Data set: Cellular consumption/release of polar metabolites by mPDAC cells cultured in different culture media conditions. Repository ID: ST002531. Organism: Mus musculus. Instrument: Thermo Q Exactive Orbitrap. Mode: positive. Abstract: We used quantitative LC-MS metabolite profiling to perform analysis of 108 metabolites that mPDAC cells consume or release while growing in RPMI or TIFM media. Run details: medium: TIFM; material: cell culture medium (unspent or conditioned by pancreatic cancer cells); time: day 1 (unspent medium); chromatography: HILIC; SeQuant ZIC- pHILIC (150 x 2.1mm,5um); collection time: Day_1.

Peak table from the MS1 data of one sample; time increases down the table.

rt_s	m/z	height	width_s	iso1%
461	82.647	4.3e4	11	-
462	73.084	2.9e5	12	-
462	196.064	1.8e5	16	-
462	164.130	1.4e5	11	-
462	261.146	1.0e5	11	-
462	136.062	7.7e4	14	-
462	174.113	7.1e4	47	-
462	163.076	6.3e4	12	-
462	252.145	5.6e4	12	-
462	79.990	5.5e4	7	-
462	115.618	5.1e4	12	-
462	130.864	4.1e4	12	-
462	175.002	4.0e4	7	-
462	332.150	3.8e4	8	-
464	76.094	2.9e5	12	-
464	212.085	2.0e5	20	-
464	204.108	1.4e5	13	-
464	166.073	1.2e5	24	-
464	199.145	1.1e5	26	-
464	104.067	9.8e4	6	-
464	212.129	9.8e4	25	-
464	275.104	7.6e4	12	-
464	125.108	7.0e4	25	-
464	159.445	6.3e4	12	-
464	355.092	6.2e4	6	-
464	90.055	6.0e4	13	-
464	283.166	5.6e4	12	-
464	158.612	4.7e4	13	-
464	142.123	4.3e4	12	-
464	99.431	3.9e4	10	-
465	234.078	5.4e5	28	10
465	158.154	4.5e5	52	-
465	118.072	2.7e5	5	-
465	250.115	2.6e5	12	-
465	424.040	1.4e5	5	-
465	254.126	1.1e5	10	-
465	292.118	8.2e4	11	-
465	411.286	7.7e4	13	-
465	268.015	7.0e4	10	-
465	259.191	6.9e4	10	-
465	616.177	6.8e4	24	-
465	500.892	6.2e4	19	-
465	253.123	5.7e4	13	-
465	211.070	5.1e4	7	-
466	118.074	3.4e5	11	-
466	118.100	2.5e5	7	-
466	300.244	1.8e5	16	-
466	118.066	1.3e5	12	-
466	132.077	1.3e5	37	-
466	153.041	1.2e5	10	-
466	149.024	8.5e4	44	-
467	175.023	2.1e5	12	-
467	172.097	1.1e5	19	-
467	401.888	7.3e4	29	-
467	213.143	5.7e4	38	-
468	104.107	1.3e5	18	-
468	134.091	9.3e4	7	-
468	103.087	8.7e4	62	-
468	226.108	8.3e4	35	-
468	134.118	4.5e4	13	-
470	152.102	3.3e5	12	-
470	104.068	7.7e4	7	-
470	221.093	6.1e4	7	-
471	70.065	8.7e5	4	-
471	104.075	1.1e5	12	-
471	216.050	9.5e4	11	-
471	197.005	9.2e4	11	-
471	335.051	6.2e4	5	-
472	132.068	2.5e5	11	-
472	175.072	9.9e4	11	-
472	197.054	7.2e4	6	-
472	147.081	5.6e4	46	-
472	256.176	4.5e4	10	-
473	128.954	4.3e5	47	-
473	152.057	2.8e5	17	-
473	267.159	1.7e5	15	-
473	164.067	1.6e5	37	-
473	146.082	9.2e4	8	-
473	173.117	7.4e4	14	-
473	399.892	7.1e4	31	-
473	177.070	6.7e4	7	-
473	452.396	6.6e4	6	-
474	284.100	5.2e5	15	-
474	185.093	3.6e5	60	-
474	400.889	2.5e5	47	-
476	79.029	2.8e5	69	-
476	193.134	2.4e5	91	-
476	322.911	1.4e5	18	-
477	212.140	5.3e5	132	-
477	182.112	4.7e5	11	-
477	125.071	4.5e5	104	-
477	194.049	3.4e5	14	-
477	142.134	2.8e5	62	-
477	165.105	2.7e5	8	-
477	419.285	2.5e5	8	-
477	199.065	1.9e5	7	-
477	230.140	1.9e5	86	-
478	116.059	8.3e5	13	-
478	424.009	4.7e5	10	-
478	166.098	3.8e5	157	-
478	354.203	3.2e5	15	-
478	274.275	2.6e5	92	-
478	662.516	2.1e5	15	-
478	139.018	1.9e5	13	-
478	111.360	1.9e5	8	-
478	84.064	1.1e5	15	-
478	90.458	1.1e5	7	-
478	329.139	9.9e4	6	-
478	213.124	9.6e4	10	-
479	116.064	7.4e5	14	-
479	638.034	3.4e5	10	-
479	226.149	3.1e5	24	-
479	753.792	2.6e5	14	-
479	553.818	2.5e5	6	-
479	306.082	2.0e5	14	-
479	341.042	1.3e5	11	-
479	395.819	1.1e5	13	-
479	96.145	1.1e5	18	-
479	72.399	1.1e5	13	-
479	79.115	1.0e5	15	-
480	241.168	9.1e5	9	-
480	350.413	2.3e5	7	-
480	433.243	2.0e5	30	-
480	250.890	2.0e5	13	-
480	160.097	1.9e5	33	-
480	469.809	1.9e5	15	-
480	216.327	1.6e5	17	-
480	128.710	1.6e5	19	-
480	506.437	1.5e5	17	-
480	78.099	1.5e5	8	-
480	105.999	1.4e5	7	-
480	109.809	1.3e5	14	-
480	98.820	1.3e5	13	-
480	86.420	1.2e5	12	-
480	87.603	1.2e5	15	-
480	89.217	1.2e5	20	-
480	159.514	1.2e5	8	-
480	72.699	1.2e5	11	-
480	85.190	1.1e5	11	-
480	98.002	1.0e5	13	-
480	77.766	9.2e4	9	-
482	122.085	8.1e5	12	-
482	306.031	2.9e5	27	-
482	159.446	2.4e5	15	-
482	235.148	2.1e5	6	-
482	359.220	2.1e5	13	-
482	257.126	1.9e5	17	-
482	73.075	1.9e5	11	-
482	150.113	1.9e5	27	-
482	92.482	1.8e5	14	-
482	155.740	1.7e5	14	-
482	469.815	1.7e5	15	-
482	165.626	1.7e5	14	-
482	213.095	1.5e5	13	-
482	133.073	1.5e5	19	-
482	205.905	1.4e5	20	-
482	115.618	1.4e5	15	-
482	81.562	1.3e5	13	-
482	90.042	1.3e5	14	-
482	245.197	1.3e5	22	-
482	264.963	1.3e5	19	-
482	99.431	1.3e5	20	-
482	437.021	1.3e5	17	-
482	286.177	1.2e5	12	-
482	80.151	1.2e5	18	-
482	103.912	1.2e5	15	-
482	198.113	1.0e5	20	-
482	75.805	9.4e4	11	-
483	159.505	4.6e5	14	-
483	523.466	2.8e5	12	-
483	865.321	2.8e5	15	-
483	143.082	2.4e5	22	-
483	453.406	1.7e5	18	-
483	586.860	1.7e5	22	-
483	85.261	1.7e5	9	-
483	107.608	1.6e5	12	-
483	146.713	1.6e5	18	-
483	97.534	1.6e5	17	-
483	195.089	1.6e5	18	-
483	211.764	1.5e5	15	-
483	104.427	1.4e5	18	-
483	179.951	1.4e5	21	-
483	117.451	1.4e5	14	-
483	549.081	1.3e5	11	-
483	616.176	1.1e5	8	-
483	74.540	9.4e4	17	-
484	121.076	8.4e5	6	-
484	332.176	6.3e5	13	-
484	121.102	5.5e5	9	-
484	638.023	4.0e5	6	-
484	333.170	2.5e5	14	-
484	111.360	2.2e5	6	-
484	159.564	2.1e5	17	-
484	119.078	1.5e5	8	-
484	152.946	1.5e5	11	-
484	86.032	1.5e5	13	-
484	256.782	1.4e5	26	-
484	162.562	1.4e5	20	-
484	688.072	1.4e5	15	-
484	119.329	1.4e5	18	-
484	237.907	1.3e5	13	-
484	74.852	1.3e5	19	-
484	541.360	1.2e5	15	-
484	82.647	1.2e5	16	-
484	638.336	1.0e5	9	-
485	121.101	4.9e5	14	-
485	159.508	3.5e5	15	-
485	287.153	3.2e5	14	-
485	121.070	1.9e5	13	-
485	335.047	1.8e5	8	-
485	129.066	1.6e5	16	-
485	471.102	1.4e5	15	-
485	188.464	1.2e5	9	-
486	443.245	6.1e5	7	-
486	437.232	2.5e5	8	-
486	127.087	2.3e5	43	-
486	253.196	1.4e5	9	-
486	753.774	1.2e5	11	-
487	211.106	5.1e5	9	-
487	556.235	4.9e5	11	-
487	302.148	1.4e5	14	-
487	290.270	1.2e5	15	-
487	200.165	1.1e5	19	-
489	449.120	8.5e5	15	-
489	638.036	1.9e5	6	-
489	117.078	1.5e5	13	-
489	555.238	1.4e5	12	-
490	322.168	6.4e5	12	-
490	667.303	4.4e5	8	-
490	278.097	4.3e5	19	-
490	423.124	3.3e5	13	-
490	305.154	2.7e5	11	-
490	527.098	2.6e5	18	-
490	675.288	2.5e5	9	-
490	666.305	2.4e5	7	-
490	216.067	2.3e5	16	-
490	163.098	1.9e5	12	-
490	159.113	1.9e5	7	-
490	526.192	1.9e5	8	-
490	140.069	1.8e5	18	-
490	134.082	1.7e5	18	-
490	613.194	1.7e5	7	-
490	227.133	1.3e5	11	-
490	405.113	1.2e5	12	-
490	245.150	1.0e5	11	-
490	158.611	9.3e4	7	-
490	115.992	8.0e4	8	-
491	444.165	7.6e5	15	-
491	367.128	5.8e5	14	-
491	123.044	5.6e5	14	-
491	448.125	4.6e5	13	-
491	140.082	4.5e5	14	-
491	137.080	3.8e5	13	-
491	258.053	3.5e5	20	-
491	443.169	3.5e5	15	-
491	343.147	3.3e5	13	-
491	170.093	3.1e5	14	-
491	503.243	2.9e5	8	-
491	164.101	2.6e5	13	-
491	674.291	2.3e5	6	-
491	360.125	2.3e5	11	-
491	391.163	2.0e5	12	-
491	366.187	2.0e5	14	-
491	104.061	2.0e5	6	-
491	338.191	1.9e5	9	-
491	614.191	1.8e5	12	-
491	603.162	1.7e5	8	-
491	508.223	1.7e5	9	-
491	246.243	1.4e5	13	-
491	287.144	1.2e5	8	-
491	322.160	1.2e5	9	-
491	366.132	1.1e5	11	-
491	288.193	1.0e5	9	-
491	131.163	1.0e5	12	-
491	399.149	9.9e4	8	-
491	662.500	9.9e4	6	-
491	79.990	8.4e4	7	-
491	669.308	8.3e4	5	-
491	76.076	7.5e4	12	-
492	139.098	9.1e5	13	-
492	122.072	6.6e5	13	-
492	505.263	3.1e5	9	-
492	400.245	2.2e5	16	-
492	393.170	2.1e5	13	-
492	181.109	1.3e5	12	-
492	337.148	1.3e5	13	-
492	103.087	1.2e5	16	-
492	523.458	9.5e4	7	-
492	262.125	8.0e4	13	-
492	368.222	7.7e4	5	-
492	215.103	7.7e4	13	-
492	86.097	6.4e4	7	-
493	147.045	7.5e5	13	15
493	223.108	6.6e5	13	-
493	337.161	3.7e5	9	-
493	426.228	3.1e5	12	-
493	193.095	2.7e5	14	-
493	119.050	2.2e5	13	-
493	212.106	2.2e5	11	-
493	213.094	1.8e5	14	-
493	271.143	1.7e5	13	-
493	206.082	1.4e5	15	-
493	300.023	1.1e5	9	-
493	280.093	1.1e5	14	-
493	425.232	8.4e4	8	-
494	250.052	3.0e5	15	-
494	212.085	2.2e5	12	-
494	145.098	2.1e5	13	-
494	188.071	1.2e5	9	-
494	330.179	1.2e5	8	-
494	172.097	9.6e4	9	-
494	142.087	8.9e4	9	-
494	170.129	8.7e4	13	-
494	220.098	8.5e4	7	-
494	310.239	7.0e4	9	-
494	180.045	6.6e4	5	-
494	305.035	6.3e4	8	-
496	362.026	4.6e5	22	-
496	331.153	8.6e4	8	-
497	283.053	4.7e5	20	-
497	275.105	2.8e5	15	-
497	212.087	2.2e5	12	-
497	149.024	6.7e4	7	-
497	240.171	6.4e4	11	-
498	261.122	6.4e5	38	-
498	291.169	5.8e5	21	-
498	262.067	1.7e5	16	-
498	384.008	1.5e5	6	-
498	176.140	1.5e5	15	-
498	123.056	1.4e5	16	-
498	495.138	1.0e5	16	-
498	132.066	7.3e4	8	-
498	94.053	6.6e4	9	-
498	106.075	5.1e4	5	-
499	305.177	4.1e5	13	-
499	185.129	1.7e5	12	-
499	139.051	1.1e5	11	-
499	257.170	9.2e4	6	-
499	438.380	8.8e4	11	-
499	100.076	7.6e4	9	-
500	74.097	4.3e5	5	-
500	267.119	3.8e5	13	-
500	277.200	2.4e5	11	-
500	249.137	1.5e5	7	-
502	176.092	1.4e5	9	-
503	148.097	3.7e5	112	-
504	88.778	1.4e5	5	-
505	169.136	5.7e5	12	-
505	315.159	3.1e5	24	-
505	97.533	2.4e5	13	-
505	100.112	2.0e5	7	-
506	105.074	9.3e5	50	-
506	216.328	2.7e5	15	-
506	85.206	2.7e5	13	-
506	688.075	2.4e5	13	-
506	113.241	2.3e5	15	-
506	106.000	2.2e5	15	-
506	94.785	2.2e5	17	-
506	80.151	2.2e5	13	-
506	287.219	2.2e5	13	-
506	437.022	2.0e5	8	-
506	138.039	2.0e5	11	-
506	115.990	2.0e5	8	-
506	102.889	1.9e5	17	-
506	115.018	1.9e5	14	-
508	159.499	8.4e5	14	-
508	86.060	6.3e5	42	-
508	102.092	4.0e5	12	-
508	159.442	3.5e5	14	-
508	327.185	3.4e5	11	-
508	271.386	3.4e5	8	-
508	256.783	3.3e5	11	-
508	197.555	3.1e5	6	-
508	188.445	3.0e5	13	-
508	137.083	3.0e5	37	-
508	221.040	2.9e5	14	-
508	144.157	2.9e5	12	-
508	469.810	2.8e5	8	-
508	184.731	2.8e5	14	-
508	152.034	2.7e5	8	-
508	128.709	2.6e5	13	-
508	384.587	2.6e5	8	-
508	115.618	2.6e5	14	-
508	81.207	2.5e5	14	-
508	245.198	2.5e5	14	-
508	903.641	2.3e5	11	-
508	146.713	2.3e5	11	-
508	86.032	2.3e5	11	-
508	136.106	2.0e5	15	-
508	98.002	1.9e5	8	-
508	121.901	1.9e5	15	-
508	74.212	1.8e5	15	-
508	85.196	1.7e5	10	-
508	73.610	1.7e5	11	-
508	121.251	1.6e5	15	-
508	90.458	1.6e5	17	-
508	93.455	1.5e5	7	-
508	85.209	1.5e5	14	-
508	70.637	1.2e5	11	-
509	128.954	7.4e5	13	-
